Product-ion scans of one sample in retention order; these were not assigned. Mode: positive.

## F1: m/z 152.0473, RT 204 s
(56.965, 6);(59.073, 7);(79.018, 23);(87.004, 16);(88.004, 15);(88.023, 100);(97.009, 8);(97.028, 24);(111.021, 4);(111.968, 6);(113.964, 6);(128.019, 10);(129.020, 5);(152.047, 25)

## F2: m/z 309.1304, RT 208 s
(59.050, 23);(80.948, 70);(100.010, 6);(177.154, 7);(203.807, 8);(231.228, 7);(286.922, 8);(306.696, 6);(309.131, 100)

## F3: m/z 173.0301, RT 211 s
(88.039, 4);(90.903, 6);(99.003, 8);(122.019, 56);(131.930, 5);(132.003, 20);(148.977, 6);(149.941, 15);(150.014, 100);(173.031, 3)

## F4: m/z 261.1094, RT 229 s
(57.070, 5);(80.948, 6);(90.977, 100);(99.017, 5);(105.131, 7);(202.887, 5);(209.994, 6);(261.108, 46)

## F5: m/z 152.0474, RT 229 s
(56.965, 5);(59.073, 6);(79.018, 20);(87.004, 21);(88.004, 22);(88.023, 100);(97.010, 13);(97.028, 30);(98.007, 5);(111.968, 6);(113.964, 6);(115.964, 4);(128.019, 10);(152.047, 22)

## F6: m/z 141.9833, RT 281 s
(56.965, 8);(70.013, 16);(79.018, 100);(88.023, 58);(97.028, 2)

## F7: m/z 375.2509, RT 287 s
(66.021, 4);(80.948, 33);(82.945, 5);(87.122, 4);(149.060, 7);(157.150, 5);(183.104, 4);(305.909, 5);(375.251, 100)

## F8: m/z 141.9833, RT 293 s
(56.965, 9);(70.013, 14);(79.018, 100);(88.023, 56);(97.028, 3);(97.101, 2);(118.968, 2)

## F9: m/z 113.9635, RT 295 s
(62.024, 5);(69.045, 2);(69.070, 4);(71.029, 100);(72.081, 2);(79.054, 4);(80.034, 21);(83.061, 4);(96.081, 7);(100.024, 4)

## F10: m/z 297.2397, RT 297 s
(54.964, 5);(57.070, 4);(60.960, 3);(69.070, 4);(80.948, 6);(81.070, 4);(82.945, 6);(149.134, 4);(197.778, 4);(279.231, 5);(297.239, 100)

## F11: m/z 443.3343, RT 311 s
(80.948, 12);(82.945, 4);(131.836, 2);(333.148, 2);(376.025, 2);(406.719, 2);(408.057, 2);(440.684, 2);(443.335, 100)

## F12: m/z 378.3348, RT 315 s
(57.070, 4);(80.948, 5);(89.060, 4);(94.103, 3);(125.161, 2);(137.002, 3);(241.988, 2);(337.104, 100);(338.107, 24);(378.334, 39)

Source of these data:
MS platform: Q Exactive
Study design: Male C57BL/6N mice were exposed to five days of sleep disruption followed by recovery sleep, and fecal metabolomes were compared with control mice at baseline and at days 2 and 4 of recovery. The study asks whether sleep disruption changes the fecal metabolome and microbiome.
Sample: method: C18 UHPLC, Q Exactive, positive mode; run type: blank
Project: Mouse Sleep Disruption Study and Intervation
